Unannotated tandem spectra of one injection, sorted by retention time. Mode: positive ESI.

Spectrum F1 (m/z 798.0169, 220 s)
#Product m/z, Int.
70.0661, 0.837
84.0452, 0.751
86.0975, 0.529
101.0718, 0.710
110.0722, 0.735
120.0817, 0.355
126.0559, 0.573
127.0876, 0.679
129.0672, 0.486
155.0824, 0.846
183.1505, 0.604
186.0882, 0.479
195.1139, 0.415
211.1452, 0.928
226.1204, 0.932
240.0994, 0.689
243.1108, 0.396
266.1150, 0.410
283.1422, 0.493
310.2153, 0.587
323.1722, 0.420
354.1798, 0.353
369.2282, 0.355
380.1961, 0.354
437.2478, 0.695
501.2762, 1.000
501.7764, 0.561
508.2574, 0.389
508.2876, 0.425
605.3497, 0.480
613.8300, 0.549
614.3347, 0.391
714.7181, 0.351
779.0837, 0.502
779.4186, 0.659
779.7524, 0.404

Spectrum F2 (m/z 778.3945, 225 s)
#Product m/z, Int.
120.0814, 0.425
145.0614, 0.128
158.0944, 0.076
173.0564, 0.438
175.1204, 0.300
230.0782, 0.526
235.1084, 0.182
249.1258, 0.090
258.1104, 0.087
263.1034, 0.097
277.1198, 0.203
279.1349, 0.145
304.1637, 0.329
327.0955, 0.151
345.1054, 1.000
346.1083, 0.154
392.1483, 0.078
405.1784, 0.104
429.1334, 0.103
433.2067, 0.443
434.2079, 0.077
446.1705, 0.073
447.1557, 0.135
456.1387, 0.073
464.1802, 0.239
474.1614, 0.093
492.1756, 0.264
548.2329, 0.777
549.2350, 0.186
603.2063, 0.112
621.2189, 0.204
622.2234, 0.083
661.3182, 0.557
662.3198, 0.201
749.2772, 0.108
770.3262, 0.070

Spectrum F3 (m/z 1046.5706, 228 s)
#Product m/z, Int.
120.0818, 0.028
195.1136, 0.023
226.1201, 0.039
318.1823, 0.033
341.1832, 0.039
365.2201, 0.024
415.2350, 0.046
420.2265, 0.037
438.2366, 0.219
439.2403, 0.050
484.2944, 0.027
512.2899, 0.100
513.2912, 0.027
517.2791, 0.027
535.2900, 0.482
536.2933, 0.133
537.2974, 0.027
581.3456, 0.021
609.3417, 0.113
610.3474, 0.041
614.3344, 0.047
615.3333, 0.021
632.3427, 0.385
633.3464, 0.123
634.3478, 0.026
706.3941, 0.039
729.3962, 1.000
730.3990, 0.403
731.4011, 0.097
876.4634, 0.121
877.4682, 0.065
931.5057, 0.056
932.5098, 0.027
1046.5702, 0.810

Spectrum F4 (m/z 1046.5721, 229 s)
#Product m/z, Int.
120.0815, 0.027
126.0555, 0.024
195.1136, 0.030
226.1207, 0.034
318.1839, 0.039
341.1839, 0.047
415.2351, 0.053
420.2251, 0.037
438.2368, 0.191
439.2398, 0.059
484.2932, 0.028
512.2882, 0.104
513.2942, 0.036
517.2773, 0.023
535.2900, 0.505
536.2933, 0.135
537.2926, 0.024
581.3495, 0.022
609.3430, 0.105
610.3427, 0.041
614.3337, 0.049
615.3333, 0.021
632.3432, 0.400
633.3469, 0.131
634.3471, 0.026
706.3942, 0.030
707.3972, 0.024
729.3961, 1.000
730.3984, 0.402
731.4015, 0.094
876.4657, 0.122
877.4663, 0.071
878.4705, 0.022
931.5071, 0.057
932.5092, 0.040
1046.5717, 0.812

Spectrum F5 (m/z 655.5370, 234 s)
#Product m/z, Int.
70.0656, 0.044
86.0978, 0.040
110.0716, 0.195
119.0496, 0.054
120.0819, 0.053
133.0621, 0.144
136.0763, 1.000
137.0791, 0.134
155.0836, 0.059
185.0577, 0.039
195.1120, 0.054
202.0842, 0.064
202.1098, 0.047
225.1006, 0.040
231.0632, 0.079
247.1342, 0.042
248.0903, 0.108
249.1651, 0.042
258.1001, 0.090
259.1014, 0.040
275.1266, 0.164
277.1555, 0.044
279.1006, 0.068
279.1346, 0.095
326.6759, 0.090
331.1791, 0.059
375.2069, 0.074
376.1885, 0.102
430.2463, 0.061
466.2187, 0.051
473.2422, 0.105
555.2981, 0.050
570.2924, 0.056
588.2774, 0.078
588.7811, 0.048
652.3494, 0.059

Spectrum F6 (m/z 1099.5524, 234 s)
#Product m/z, Int.
70.0665, 0.080
101.0715, 0.030
115.0871, 0.042
126.0550, 0.036
130.0504, 0.037
147.0763, 0.177
186.0791, 0.046
204.0887, 0.083
211.1451, 0.034
226.1204, 0.098
227.1048, 0.046
244.1300, 1.000
245.1344, 0.142
261.1236, 0.062
274.0940, 0.057
278.1513, 0.033
292.1037, 0.049
310.2130, 0.034
354.1779, 0.083
355.1605, 0.053
366.1389, 0.047
372.1898, 0.066
389.1836, 0.199
455.1770, 0.050
614.2938, 0.085
615.2682, 0.033
632.3024, 0.080
633.3080, 0.033
699.2496, 0.053
758.3821, 0.079
758.8821, 0.037
856.4430, 0.105
856.9446, 0.099
857.4307, 0.091
858.4180, 0.046
1034.0277, 0.045

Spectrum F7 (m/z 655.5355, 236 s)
#Product m/z, Int.
70.0669, 0.039
86.0972, 0.054
87.0556, 0.047
91.0545, 0.036
110.0716, 0.228
119.0497, 0.040
133.0612, 0.178
136.0761, 1.000
137.0807, 0.116
155.0806, 0.047
185.0573, 0.048
195.1137, 0.045
202.0819, 0.058
202.1093, 0.049
213.0511, 0.050
217.1338, 0.036
230.0783, 0.037
231.0617, 0.103
248.0880, 0.119
249.1608, 0.049
251.1037, 0.082
258.1001, 0.090
275.1249, 0.154
279.0976, 0.093
279.1323, 0.069
326.6770, 0.055
375.2038, 0.044
376.1884, 0.059
458.2406, 0.036
466.2193, 0.055
466.7219, 0.068
473.2409, 0.079
514.7482, 0.052
555.2929, 0.043
588.2757, 0.072
652.3478, 0.036

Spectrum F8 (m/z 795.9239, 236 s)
#Product m/z, Int.
70.0652, 0.105
101.0719, 0.048
120.0805, 0.056
126.0548, 0.052
136.0763, 0.054
166.0883, 0.063
195.1114, 0.032
212.1392, 0.107
226.1197, 0.170
229.1548, 0.120
245.0812, 0.033
263.1398, 1.000
264.1430, 0.230
295.1786, 0.065
323.1724, 0.329
324.1730, 0.042
325.1792, 0.034
373.1902, 0.048
394.2126, 0.051
411.7185, 0.054
412.2182, 0.046
446.2553, 0.036
471.2237, 0.033
474.2460, 0.134
475.2513, 0.056
488.2529, 0.058
503.7787, 0.052
552.3041, 0.045
585.3037, 0.540
586.3065, 0.216
587.3091, 0.057
664.8536, 0.068
665.3626, 0.040
725.3708, 0.056
726.3752, 0.036
795.9287, 0.090

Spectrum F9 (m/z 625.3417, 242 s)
#Product m/z, Int.
70.0663, 0.027
116.0708, 0.033
120.0819, 0.060
155.0827, 0.024
195.1135, 0.045
226.1191, 0.028
233.1303, 0.028
324.2036, 0.024
331.9546, 0.020
338.2008, 0.037
368.2058, 0.024
386.7287, 0.042
387.2284, 0.027
393.9695, 0.038
435.2549, 0.020
438.2362, 0.046
455.9865, 0.028
475.9958, 0.032
477.9915, 0.045
535.2865, 0.021
540.0083, 0.133
541.0125, 0.027
558.0172, 0.034
622.0291, 1.000
623.0325, 0.261

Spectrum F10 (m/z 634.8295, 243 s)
#Product m/z, Int.
86.0971, 0.062
87.0546, 0.045
91.0550, 0.045
110.0718, 0.094
119.0501, 0.093
120.0806, 0.056
133.0613, 0.127
136.0760, 1.000
137.0789, 0.097
166.0639, 0.044
212.1190, 0.048
231.0621, 0.071
231.1234, 0.048
233.0932, 0.033
233.1331, 0.082
248.0883, 0.048
249.1600, 0.045
250.1207, 0.033
251.1028, 0.049
257.1404, 0.056
267.1091, 0.033
268.1100, 0.079
277.1542, 0.033
279.0976, 0.047
282.1582, 0.039
285.1344, 0.148
286.1374, 0.038
320.1232, 0.038
324.2016, 0.050
330.1867, 0.032
338.1987, 0.065
365.1493, 0.033
386.7273, 0.046
414.1783, 0.048
465.2589, 0.040
524.2535, 0.035

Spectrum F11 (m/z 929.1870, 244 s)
#Product m/z, Int.
70.0662, 0.618
84.0453, 0.485
101.0716, 0.493
110.0726, 0.341
120.0803, 0.624
126.0547, 0.562
127.0870, 0.616
129.0652, 0.349
155.0818, 0.852
183.1493, 0.507
186.0878, 0.300
211.1438, 0.753
226.1183, 0.996
240.0979, 0.413
245.0772, 0.478
266.1120, 0.344
279.1338, 1.000
310.2126, 0.502
323.1712, 0.351
355.1625, 0.414
380.1958, 0.305
437.2433, 0.385
442.1555, 0.301
455.1777, 0.524
501.2710, 0.862
501.7736, 0.302
508.2580, 0.340
508.2840, 0.351
613.8312, 0.303
699.2466, 0.556
747.0648, 0.375
747.3926, 0.319
766.4019, 0.348
779.0800, 0.477
779.4103, 0.638
779.7462, 0.345

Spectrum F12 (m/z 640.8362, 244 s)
#Product m/z, Int.
70.0660, 0.139
115.0866, 0.029
136.0759, 0.095
155.0812, 0.038
166.0864, 0.031
188.1074, 0.040
195.1143, 0.050
209.0920, 0.034
212.1396, 0.103
226.1185, 0.087
233.1285, 0.101
252.1342, 0.069
261.1257, 0.037
263.1393, 1.000
264.1431, 0.157
265.1457, 0.034
295.1771, 0.056
323.1711, 0.197
324.1734, 0.032
333.0631, 0.911
334.0654, 0.099
335.0626, 0.033
337.2229, 0.038
365.2182, 0.045
397.2164, 0.031
408.2632, 0.039
434.2761, 0.058
436.2541, 0.068
462.2725, 0.078
486.2347, 0.028
505.3149, 0.094
533.3081, 0.226
534.3126, 0.068
585.3032, 0.144
586.3062, 0.064
625.3356, 0.041

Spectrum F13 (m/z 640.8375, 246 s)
#Product m/z, Int.
70.0652, 0.122
101.0710, 0.033
115.0869, 0.036
136.0762, 0.100
155.0817, 0.043
166.0868, 0.047
188.1078, 0.046
195.1128, 0.033
212.1390, 0.094
226.1192, 0.115
233.1286, 0.089
252.1353, 0.077
261.1241, 0.056
263.1394, 1.000
264.1424, 0.205
265.1487, 0.036
295.1777, 0.040
305.1610, 0.040
323.1713, 0.207
324.1771, 0.040
333.0635, 0.442
334.0653, 0.034
337.2245, 0.057
365.2183, 0.041
397.2164, 0.033
408.2607, 0.039
434.2756, 0.068
436.2549, 0.079
462.2722, 0.072
486.2365, 0.035
505.3140, 0.116
533.3086, 0.267
534.3128, 0.054
585.3047, 0.122
586.3068, 0.061
625.3342, 0.051

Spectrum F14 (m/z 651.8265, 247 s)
#Product m/z, Int.
70.0655, 0.257
110.0723, 0.049
126.0560, 0.043
136.0750, 0.519
137.0799, 0.057
155.0811, 0.065
166.0865, 0.063
177.1126, 0.047
181.0984, 0.049
212.1398, 0.081
226.1196, 0.076
233.1281, 0.272
234.1315, 0.038
252.1352, 0.057
261.1236, 0.144
263.1388, 1.000
264.1426, 0.170
295.1758, 0.035
323.1714, 0.151
324.1747, 0.037
337.2216, 0.048
358.1753, 0.042
408.2627, 0.038
436.2587, 0.064
462.2714, 0.055
505.3156, 0.074
521.7719, 0.049
522.2689, 0.046
533.3120, 0.106
534.3129, 0.047
570.2947, 0.221
570.7957, 0.178
571.3046, 0.062
585.3024, 0.101
607.2856, 0.068
608.2841, 0.036

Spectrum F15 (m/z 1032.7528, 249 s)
#Product m/z, Int.
101.0713, 0.207
136.0759, 0.978
166.0868, 0.212
183.1486, 0.293
211.1440, 0.299
226.1185, 0.942
233.1288, 0.225
237.1232, 0.177
244.1283, 0.272
265.1188, 0.328
267.1338, 0.962
268.1373, 0.187
292.1292, 0.341
355.1616, 0.702
374.2056, 0.224
389.1816, 1.000
390.1852, 0.277
420.1894, 0.194
430.1989, 0.188
486.2336, 0.179
517.2395, 0.298
558.2549, 0.168
565.2990, 0.183
614.2922, 0.564
615.2956, 0.220
645.2990, 0.326
758.3793, 0.446
758.8776, 0.382
759.3870, 0.273
814.0759, 0.175
842.9445, 0.184
856.4389, 0.936
856.9398, 0.916
857.4424, 0.561
857.9406, 0.232
970.4891, 0.162

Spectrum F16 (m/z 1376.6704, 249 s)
#Product m/z, Int.
226.1184, 0.131
265.1186, 0.135
267.1346, 0.200
292.1294, 0.107
389.1834, 0.155
517.2414, 0.118
535.7778, 0.103
558.2532, 0.109
564.2875, 0.106
645.2966, 0.107
694.3491, 0.111
694.8504, 0.097
758.3790, 0.581
758.8807, 0.435
759.3801, 0.193
842.4412, 0.166
842.9415, 0.139
856.4373, 1.000
856.9396, 0.981
857.4404, 0.467
857.9409, 0.173
1033.5138, 0.254
1034.0171, 0.306
1034.5172, 0.192
1074.4852, 0.238
1075.4930, 0.148
1138.5817, 0.119
1139.0879, 0.142
1220.1138, 0.375
1220.6182, 0.489
1221.1213, 0.313
1221.6154, 0.157
1332.6692, 0.096
1333.1743, 0.159
1333.6774, 0.103
1376.6687, 0.412

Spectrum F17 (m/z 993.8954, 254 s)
#Product m/z, Int.
70.0654, 0.193
120.0802, 0.225
133.0612, 0.244
136.0759, 1.000
166.0858, 0.210
217.1336, 0.571
226.1192, 0.356
227.1051, 0.158
231.0621, 0.191
245.1290, 0.386
248.0885, 0.585
249.1236, 0.361
267.1344, 0.472
277.1176, 0.272
279.0971, 0.311
292.1305, 0.171
355.1630, 0.406
356.1632, 0.136
389.1817, 0.425
411.1518, 0.448
517.2418, 0.138
524.2379, 0.140
580.2356, 0.156
614.2944, 0.290
680.3295, 0.261
684.3004, 0.144
728.3610, 0.165
778.3812, 0.162
855.3370, 0.464
855.8394, 0.327
856.3414, 0.321
955.4741, 0.171
989.9988, 0.241
990.5001, 0.282
991.5789, 0.252
993.8923, 0.230

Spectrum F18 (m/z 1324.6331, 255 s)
#Product m/z, Int.
136.0755, 0.331
169.1329, 0.178
211.1438, 0.212
226.1182, 0.446
227.1031, 0.203
237.1237, 0.172
265.1184, 0.293
267.1334, 0.624
292.1287, 0.261
355.1616, 1.000
356.1640, 0.176
374.2069, 0.181
389.1811, 0.526
420.1873, 0.185
430.1957, 0.286
517.2408, 0.246
558.2546, 0.172
565.2962, 0.372
614.2930, 0.298
645.2969, 0.228
680.3276, 0.344
680.8239, 0.188
728.3596, 0.450
729.3572, 0.284
778.3848, 0.648
778.8868, 0.561
779.3897, 0.278
914.4454, 0.182
955.4647, 0.231
955.9619, 0.270
956.4648, 0.191
1074.4866, 0.601
1075.4884, 0.421
1142.0616, 0.381
1142.5640, 0.584
1143.0653, 0.339

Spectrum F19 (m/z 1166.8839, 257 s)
#Product m/z, Int.
120.0828, 0.163
136.0764, 0.733
166.0874, 0.164
183.1504, 0.213
211.1430, 0.264
226.1207, 0.654
227.1049, 0.213
233.1293, 0.188
237.1235, 0.179
265.1220, 0.312
267.1364, 0.795
292.1328, 0.242
355.1643, 0.622
374.2095, 0.242
389.1842, 1.000
390.1856, 0.178
420.1938, 0.145
430.2011, 0.190
486.2355, 0.174
517.2443, 0.290
558.2640, 0.188
565.3058, 0.212
614.2978, 0.479
615.3005, 0.218
645.2998, 0.217
666.2918, 0.148
728.3654, 0.354
758.3129, 0.158
767.3553, 0.147
886.3824, 0.289
887.3776, 0.275
1074.4912, 0.466
1075.5023, 0.239
1082.4973, 0.719
1083.4989, 0.429
1084.5073, 0.179

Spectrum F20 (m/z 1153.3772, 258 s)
#Product m/z, Int.
70.0664, 0.057
126.0572, 0.035
167.1210, 0.034
195.1156, 0.054
279.1385, 1.000
280.1422, 0.166
544.2851, 0.097
641.3386, 0.050
662.3738, 0.053
662.8751, 0.043
714.3926, 0.033
714.8937, 0.033
785.0854, 0.040
817.7692, 0.048
818.1069, 0.053
818.4404, 0.046
835.4468, 0.104
836.4475, 0.051
837.4534, 0.039
850.1265, 0.034
850.4598, 0.049
875.4766, 0.052
875.9739, 0.037
885.4854, 0.057
885.9873, 0.059
934.0078, 0.050
934.5135, 0.049
940.5268, 0.038
941.0262, 0.034
982.5379, 0.065
983.0415, 0.071
983.5406, 0.044
1079.5927, 0.132
1080.0953, 0.150
1080.5978, 0.100
1081.0948, 0.051

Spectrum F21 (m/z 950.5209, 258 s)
#Product m/z, Int.
116.0729, 0.286
126.0573, 0.268
155.0847, 0.292
195.1170, 0.532
211.1478, 0.405
212.1065, 0.245
226.1213, 0.352
231.1744, 0.249
233.1313, 0.379
318.1491, 0.410
323.1768, 0.351
331.1814, 0.335
359.1764, 0.271
415.2279, 0.288
420.2300, 0.338
430.2517, 0.468
438.2392, 0.901
439.2447, 0.266
441.3153, 0.455
458.2465, 0.649
472.2290, 0.304
535.2956, 0.927
557.3152, 0.373
594.3263, 0.295
614.3365, 0.594
632.3493, 0.575
633.3510, 0.246
662.8729, 0.268
729.4050, 1.000
730.4061, 0.409
732.3828, 0.278
890.9918, 0.259
891.4907, 0.284
940.5284, 0.397
941.0265, 0.371
941.5279, 0.281

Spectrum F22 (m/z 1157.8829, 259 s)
#Product m/z, Int.
70.0667, 0.060
126.0566, 0.044
195.1159, 0.048
279.1384, 1.000
280.1412, 0.201
281.1440, 0.040
544.2877, 0.086
641.3398, 0.064
662.3753, 0.056
662.8732, 0.047
817.7753, 0.036
818.1105, 0.054
818.4398, 0.049
835.4458, 0.093
836.4482, 0.066
837.4583, 0.051
850.4597, 0.039
850.7938, 0.049
875.4759, 0.060
875.9744, 0.060
876.4799, 0.038
885.4825, 0.050
885.9855, 0.056
886.4882, 0.045
934.0084, 0.038
934.5118, 0.050
982.5383, 0.059
983.0383, 0.071
983.5458, 0.061
984.0445, 0.041
1079.5919, 0.092
1080.0950, 0.130
1080.5953, 0.114
1081.0988, 0.073

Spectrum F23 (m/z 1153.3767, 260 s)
#Product m/z, Int.
70.0666, 0.068
126.0566, 0.037
167.1208, 0.047
195.1158, 0.051
279.1383, 1.000
280.1414, 0.161
302.1556, 0.028
544.2846, 0.097
641.3394, 0.057
662.3763, 0.060
662.8760, 0.034
714.3913, 0.035
738.3904, 0.031
785.0847, 0.028
817.7757, 0.040
818.1073, 0.041
818.4400, 0.035
835.4432, 0.101
836.4468, 0.047
837.4554, 0.037
850.4595, 0.055
850.7935, 0.038
875.4734, 0.045
875.9786, 0.051
885.4815, 0.051
885.9874, 0.055
934.0135, 0.042
934.5175, 0.048
941.0307, 0.030
982.5403, 0.062
983.0409, 0.073
983.5399, 0.042
1079.5939, 0.105
1080.0940, 0.122
1080.5956, 0.089
1081.0985, 0.043

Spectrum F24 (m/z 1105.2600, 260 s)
#Product m/z, Int.
167.1205, 0.088
195.1153, 0.131
264.1750, 0.119
279.1386, 0.293
376.1926, 0.871
377.1943, 0.174
473.2462, 1.000
474.2488, 0.265
570.2997, 0.594
571.3036, 0.185
667.3544, 0.578
668.3574, 0.219
669.3610, 0.063
714.3889, 0.164
714.8916, 0.129
764.4097, 0.093
784.7516, 0.089
785.0819, 0.120
785.4202, 0.069
817.7729, 0.141
818.1072, 0.215
818.4426, 0.162
818.7758, 0.077
850.1259, 0.120
850.4570, 0.177
850.7932, 0.115
851.1253, 0.072
861.4633, 0.721
862.4662, 0.384
863.4696, 0.089
875.4736, 0.140
875.9758, 0.120
876.4808, 0.068
882.4766, 0.062
882.8120, 0.060
1105.2599, 0.175

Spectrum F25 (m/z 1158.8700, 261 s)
#Product m/z, Int.
70.0668, 0.087
126.0588, 0.051
167.1214, 0.056
195.1166, 0.071
264.1748, 0.046
279.1385, 1.000
280.1417, 0.171
530.2633, 0.049
544.2853, 0.087
545.2858, 0.048
641.3415, 0.064
662.8750, 0.048
663.3712, 0.044
714.8923, 0.072
818.1057, 0.088
818.4426, 0.046
835.4442, 0.093
836.4479, 0.074
850.1248, 0.055
850.4535, 0.056
875.4755, 0.052
875.9769, 0.073
885.4880, 0.055
934.5110, 0.056
982.5431, 0.078
983.0403, 0.089
983.5363, 0.057
1026.5505, 0.045
1079.5901, 0.101
1080.0895, 0.120
1080.5964, 0.069
1081.0955, 0.046
1158.8730, 0.629

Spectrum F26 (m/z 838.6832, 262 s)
#Product m/z, Int.
70.0668, 0.164
120.0828, 0.068
126.0565, 0.055
155.0849, 0.089
195.1137, 0.081
212.1421, 0.075
226.1235, 0.059
252.1386, 0.075
279.1373, 0.231
302.1536, 0.071
323.1763, 0.131
358.1903, 0.060
376.1937, 0.162
434.2380, 0.072
448.7389, 0.057
450.2125, 0.076
473.2438, 0.080
474.2550, 0.064
496.7708, 0.092
573.8016, 0.168
574.3072, 0.116
618.3174, 0.089
664.8734, 0.101
678.8716, 0.076
679.3737, 0.061
700.3993, 0.089
714.3901, 0.272
714.8903, 0.178
715.3977, 0.071
801.3891, 0.080
816.4412, 0.056
825.1035, 0.068
825.4387, 0.093
825.7672, 0.083
826.1093, 0.057
838.6838, 1.000

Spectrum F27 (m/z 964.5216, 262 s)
#Product m/z, Int.
70.0665, 0.219
98.0601, 0.108
120.0828, 0.152
126.0559, 0.136
167.1217, 0.231
195.1154, 0.225
279.1368, 0.385
302.1550, 0.227
323.1759, 0.322
324.1777, 0.108
331.1836, 0.157
376.1926, 1.000
377.1965, 0.280
400.2192, 0.188
401.2228, 0.120
430.2532, 0.177
458.2482, 0.165
473.2463, 0.918
474.2508, 0.427
475.2590, 0.101
503.7841, 0.187
552.8159, 0.102
570.3019, 0.591
571.3042, 0.148
575.3097, 0.109
667.3558, 0.657
668.3584, 0.267
702.3680, 0.206
703.3729, 0.153
709.7180, 0.116
710.3947, 0.123
764.4124, 0.127
815.9397, 0.102
861.4623, 0.704
862.4609, 0.319
961.5181, 0.124

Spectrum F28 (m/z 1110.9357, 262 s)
#Product m/z, Int.
126.0564, 0.070
167.1217, 0.101
195.1167, 0.150
264.1759, 0.123
279.1397, 0.220
376.1932, 1.000
377.1952, 0.214
473.2463, 0.996
474.2511, 0.287
570.3019, 0.624
571.3062, 0.213
667.3550, 0.584
668.3588, 0.200
714.3939, 0.155
714.8888, 0.091
764.4112, 0.103
784.7472, 0.078
785.0837, 0.116
817.7728, 0.165
818.1049, 0.170
818.4409, 0.162
818.7702, 0.104
850.1246, 0.134
850.4572, 0.128
850.7949, 0.127
851.1256, 0.116
861.4632, 0.677
862.4700, 0.335
863.4627, 0.090
875.4728, 0.094
875.9888, 0.144
1104.5864, 0.130
1104.9247, 0.155
1105.2639, 0.125
1105.5964, 0.142
1105.9209, 0.070

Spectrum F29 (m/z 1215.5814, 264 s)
#Product m/z, Int.
136.0775, 0.637
166.0885, 0.145
183.1521, 0.172
198.1251, 0.125
211.1480, 0.325
226.1220, 0.625
227.1075, 0.156
233.1310, 0.128
237.1274, 0.170
244.1333, 0.162
265.1211, 0.252
267.1379, 0.667
292.1335, 0.191
355.1669, 1.000
356.1685, 0.174
374.2137, 0.279
389.1887, 0.764
390.1925, 0.147
420.1948, 0.126
430.2031, 0.265
486.2428, 0.188
503.2711, 0.130
517.2490, 0.241
558.2640, 0.170
565.3028, 0.380
614.3022, 0.592
615.3038, 0.199
645.3075, 0.188
728.3701, 0.368
729.3782, 0.210
897.9380, 0.136
924.4937, 0.134
1033.4548, 0.368
1034.4629, 0.222
1074.5045, 0.445
1075.5123, 0.249

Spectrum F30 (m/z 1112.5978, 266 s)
#Product m/z, Int.
126.0576, 0.172
136.0777, 0.230
226.1215, 0.146
264.1755, 0.165
268.1685, 0.142
323.1768, 0.306
341.1861, 0.206
376.1913, 0.332
438.2403, 0.603
439.2437, 0.156
472.2276, 0.168
473.2480, 0.469
474.2527, 0.175
535.2957, 0.571
536.2956, 0.228
548.2960, 0.169
570.3043, 0.234
571.3028, 0.243
585.3109, 0.162
596.8206, 0.249
597.3211, 0.303
614.3401, 0.417
632.3525, 0.418
633.3528, 0.157
667.3561, 0.475
702.3717, 0.162
729.4009, 1.000
730.4057, 0.490
732.3843, 0.144
861.4618, 0.527
862.4659, 0.361
863.4719, 0.149
876.4741, 0.254
1095.5781, 0.866
1096.5779, 0.393
1112.5817, 0.276

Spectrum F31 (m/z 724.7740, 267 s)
#Product m/z, Int.
70.0668, 0.425
116.0728, 0.302
120.0831, 0.642
126.0572, 0.391
155.0842, 0.485
167.1210, 0.256
195.1163, 0.534
212.1073, 0.223
212.1434, 0.263
226.1227, 0.412
233.1333, 0.184
292.1704, 0.221
302.1552, 0.251
318.1506, 0.197
323.1775, 0.556
389.2269, 0.208
420.2328, 0.201
438.2420, 0.494
439.2429, 0.177
448.2385, 0.181
535.2952, 0.365
573.8035, 0.721
574.3046, 0.516
614.3423, 0.195
632.3499, 0.203
662.3736, 0.336
662.8771, 0.316
664.8752, 0.291
665.3760, 0.252
678.8724, 0.290
679.3768, 0.278
700.3954, 0.391
700.8972, 0.300
714.3919, 1.000
714.8941, 0.801
715.3940, 0.415

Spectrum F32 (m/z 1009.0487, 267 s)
#Product m/z, Int.
120.0824, 0.078
126.0556, 0.096
136.0779, 0.110
155.0868, 0.089
167.1202, 0.074
195.1166, 0.186
217.1391, 0.075
274.1571, 0.073
279.1393, 1.000
280.1399, 0.130
302.1553, 0.165
323.1737, 0.075
331.1830, 0.124
373.2298, 0.067
401.2269, 0.074
456.2344, 0.092
474.2674, 0.071
474.9365, 0.079
544.2838, 0.089
575.3068, 0.137
662.3732, 0.146
662.8737, 0.097
702.3769, 0.084
835.4501, 0.092
843.4783, 0.141
843.9751, 0.110
844.4801, 0.098
850.4600, 0.237
851.4631, 0.115
897.4767, 0.065
940.5275, 0.221
941.0324, 0.159
941.5313, 0.121
982.5388, 0.127
983.0391, 0.175
983.5425, 0.100

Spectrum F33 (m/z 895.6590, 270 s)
#Product m/z, Int.
70.0665, 0.169
86.0980, 0.179
110.0735, 0.137
116.0731, 0.187
120.0827, 0.908
126.0578, 0.177
129.1046, 0.153
136.0779, 1.000
155.0842, 0.138
195.1168, 0.266
212.1052, 0.189
226.1235, 0.271
227.1055, 0.147
297.1973, 0.151
302.1543, 0.151
318.1493, 0.158
323.1767, 0.286
341.1879, 0.138
411.7225, 0.155
420.2314, 0.210
438.2431, 0.350
474.2602, 0.163
535.2973, 0.444
536.2999, 0.149
557.3171, 0.169
614.3427, 0.166
632.3521, 0.272
662.3766, 0.245
662.8699, 0.179
702.3729, 0.169
725.3845, 0.239
729.4031, 0.346
733.3944, 0.211
733.8904, 0.172
789.9280, 0.210
790.4292, 0.157

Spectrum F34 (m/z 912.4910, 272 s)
#Product m/z, Int.
70.0672, 0.285
120.0827, 0.374
126.0588, 0.171
136.0778, 0.386
155.0841, 0.332
167.1196, 0.159
195.1168, 0.366
212.1073, 0.141
212.1433, 0.144
217.1378, 0.245
274.1591, 0.194
279.1393, 0.354
292.1685, 0.236
302.1566, 0.594
323.1772, 0.440
331.1812, 0.221
376.1933, 0.851
400.2181, 0.261
401.2229, 0.197
456.2306, 0.164
473.2477, 1.000
474.2521, 0.348
533.3193, 0.171
570.2977, 0.531
571.3022, 0.258
575.3068, 0.151
603.3032, 0.163
667.3536, 0.744
668.3557, 0.232
702.3721, 0.223
764.4048, 0.156
850.4563, 0.540
851.4631, 0.288
861.4644, 0.517
862.4705, 0.277
863.4702, 0.151

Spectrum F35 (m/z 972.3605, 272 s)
#Product m/z, Int.
70.0665, 0.350
116.0726, 0.419
120.0834, 0.511
126.0566, 0.406
155.0843, 0.454
167.1209, 0.370
195.1157, 0.527
212.1065, 0.335
226.1229, 0.339
274.1592, 0.275
302.1548, 0.477
318.1516, 0.422
323.1780, 0.471
331.1825, 0.346
341.1883, 0.309
438.2423, 0.751
456.2296, 0.246
535.2962, 0.809
536.2982, 0.319
557.3181, 0.253
575.3063, 0.309
614.3394, 0.431
632.3500, 0.514
662.3748, 0.436
662.8730, 0.338
714.3893, 0.558
714.8926, 0.546
729.4037, 1.000
730.4068, 0.401
875.4781, 0.968
875.9766, 0.993
876.4775, 0.724
876.9792, 0.262
940.5250, 0.424
941.0325, 0.453
941.5327, 0.262

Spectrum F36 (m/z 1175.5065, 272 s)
#Product m/z, Int.
116.0725, 0.092
126.0577, 0.085
167.1198, 0.092
195.1163, 0.120
226.1219, 0.136
264.1766, 0.113
310.2177, 0.093
323.1791, 0.100
339.2072, 0.087
341.1892, 0.124
415.2314, 0.090
420.2321, 0.109
438.2419, 0.425
439.2457, 0.113
455.1816, 0.097
517.2850, 0.112
535.2946, 0.475
536.2968, 0.136
548.2408, 0.149
614.3394, 0.229
615.3404, 0.132
632.3471, 0.368
633.3539, 0.114
661.3757, 0.087
662.3784, 0.138
681.8797, 0.089
699.2569, 0.089
729.4041, 1.000
730.4055, 0.413
731.4052, 0.132
732.3867, 0.108
876.4740, 0.168
877.4721, 0.104
1024.5416, 0.113
1171.2155, 0.086
1172.6210, 0.091

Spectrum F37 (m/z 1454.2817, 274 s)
#Product m/z, Int.
70.0653, 0.037
126.0579, 0.040
167.1215, 0.038
195.1169, 0.069
226.1225, 0.043
264.1733, 0.039
323.1754, 0.032
341.1879, 0.061
420.2299, 0.067
438.2411, 0.303
439.2457, 0.078
517.2835, 0.055
535.2953, 0.454
536.2980, 0.156
537.3044, 0.034
614.3354, 0.153
615.3408, 0.064
632.3502, 0.274
633.3521, 0.120
634.3542, 0.032
729.4026, 1.000
730.4053, 0.449
731.4073, 0.142
876.4724, 0.110
877.4728, 0.061
896.4385, 0.031
1020.0298, 0.059
1020.5432, 0.075
1021.0419, 0.053
1121.9420, 0.051
1226.6577, 0.048
1259.3505, 0.047
1259.6826, 0.059
1288.6871, 0.040
1449.0264, 0.038
1454.2823, 0.369

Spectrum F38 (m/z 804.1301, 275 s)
#Product m/z, Int.
86.0972, 0.177
87.0594, 0.098
91.0559, 0.200
110.0726, 0.205
119.0508, 0.096
120.0831, 1.000
126.0583, 0.094
129.1044, 0.243
130.0686, 0.173
136.0783, 0.918
159.0957, 0.212
186.1266, 0.088
187.1084, 0.099
195.1167, 0.111
197.1322, 0.254
201.1267, 0.215
212.1085, 0.148
214.1567, 0.188
224.1422, 0.125
225.1241, 0.132
226.1239, 0.101
240.1353, 0.102
242.1537, 0.198
243.1530, 0.094
338.1854, 0.096
339.1707, 0.365
356.1989, 0.430
375.7055, 0.126
410.2578, 0.094
437.2506, 0.161
455.2692, 0.135
652.7012, 0.152
733.3839, 0.140
789.9255, 0.115
790.4349, 0.110
798.4492, 0.165

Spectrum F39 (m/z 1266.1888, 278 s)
#Product m/z, Int.
126.0571, 0.103
195.1162, 0.141
226.1222, 0.104
264.1749, 0.075
302.1549, 0.103
323.1755, 0.102
341.1868, 0.105
420.2306, 0.106
438.2416, 0.440
439.2436, 0.107
517.2850, 0.077
535.2954, 0.574
536.2994, 0.164
575.3066, 0.074
614.3376, 0.231
615.3411, 0.088
632.3497, 0.367
633.3517, 0.136
662.3716, 0.089
696.3814, 0.408
697.3862, 0.158
702.3742, 0.073
729.4031, 1.000
730.4066, 0.387
731.4078, 0.099
860.4592, 0.088
860.9612, 0.086
876.4763, 0.103
1018.5523, 0.155
1019.5553, 0.087
1024.5417, 0.183
1025.5464, 0.100
1121.6085, 0.082
1121.9404, 0.094
1209.6676, 0.121
1210.1665, 0.074

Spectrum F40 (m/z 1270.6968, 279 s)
#Product m/z, Int.
126.0571, 0.122
195.1161, 0.175
226.1236, 0.105
323.1774, 0.130
341.1885, 0.129
420.2311, 0.101
438.2423, 0.480
439.2449, 0.146
535.2958, 0.524
536.2980, 0.188
614.3380, 0.229
615.3376, 0.106
632.3493, 0.275
633.3535, 0.180
696.3806, 0.527
697.3846, 0.208
702.3723, 0.132
729.4045, 1.000
730.4060, 0.465
731.4100, 0.112
811.4266, 0.139
860.4648, 0.126
860.9622, 0.156
861.4631, 0.120
876.4746, 0.114
1018.5514, 0.178
1019.5489, 0.117
1024.5388, 0.217
1025.5488, 0.132
1056.9027, 0.126
1121.2740, 0.158
1121.6084, 0.333
1121.9410, 0.357
1122.2732, 0.269
1122.6069, 0.119
1209.6603, 0.113

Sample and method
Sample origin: Homo sapiens
MS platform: maXis
Preparation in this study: Saliva extracted with standard methanol extraction; C18 reversed-phase UHPLC, Bruker maXis Impact, positive mode LC-MS/MS, 12 min gradient.
Time: time point 3
Extract: methanol
Material: saliva
Study: SEED - Saliva Metabolomics
